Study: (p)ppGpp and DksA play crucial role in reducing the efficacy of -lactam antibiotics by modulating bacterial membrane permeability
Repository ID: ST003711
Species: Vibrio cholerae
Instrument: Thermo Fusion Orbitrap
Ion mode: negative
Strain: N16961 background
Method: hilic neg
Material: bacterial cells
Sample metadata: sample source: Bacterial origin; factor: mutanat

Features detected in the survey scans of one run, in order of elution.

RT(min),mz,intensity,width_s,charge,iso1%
9.36,169.8746,7.8e3,133,-,-
9.39,89.0242,5.6e4,35,-,-
9.39,325.1845,2.3e4,280,-,-
9.39,416.8414,6.6e3,151,-,-
9.39,588.7513,5.5e3,50,-,-
9.42,134.0471,3.7e4,51,1,8
9.42,474.8834,1.2e4,461,-,-
9.42,492.7717,5.2e3,25,-,-
9.42,112.8969,4.8e3,23,-,-
9.45,112.0402,6.0e3,106,-,-
9.48,133.0141,2.7e4,108,-,-
9.48,242.9854,7.5e3,122,-,-
9.48,265.1481,6.2e3,39,-,-
9.48,164.0208,6.0e3,418,-,-
9.48,87.0198,4.8e3,87,-,-
9.51,311.1689,2.9e4,406,1,24
9.51,123.0086,5.2e3,150,-,-
9.54,392.7971,5.2e3,216,-,-
9.54,410.8263,4.9e3,21,-,-
9.57,158.9700,3.2e4,145,-,-
9.57,450.8386,1.4e4,352,-,-
9.60,426.8517,4.8e3,14,-,-
9.63,420.7213,5.4e3,21,-,-
9.69,236.8613,1.0e4,245,-,-
9.69,510.7946,5.3e3,32,-,-
9.72,185.0819,8.7e3,37,-,-
9.74,428.7918,9.1e3,214,-,-
9.80,236.9714,5.5e3,124,-,-
9.80,352.9971,4.8e3,138,-,-
9.83,89.0242,5.2e4,19,-,-
9.86,127.0147,5.5e3,165,-,-
9.89,116.9594,8.6e3,57,-,-
9.89,372.8126,6.5e3,108,-,-
9.89,428.8569,6.2e3,181,-,-
9.89,96.9599,5.4e3,308,-,-
9.92,566.7879,7.0e3,81,-,-
9.92,624.7463,5.9e3,120,-,-
9.92,346.9283,5.6e3,251,-,-
9.95,98.9667,5.2e4,44,-,-
9.95,127.0011,4.7e4,14,-,-
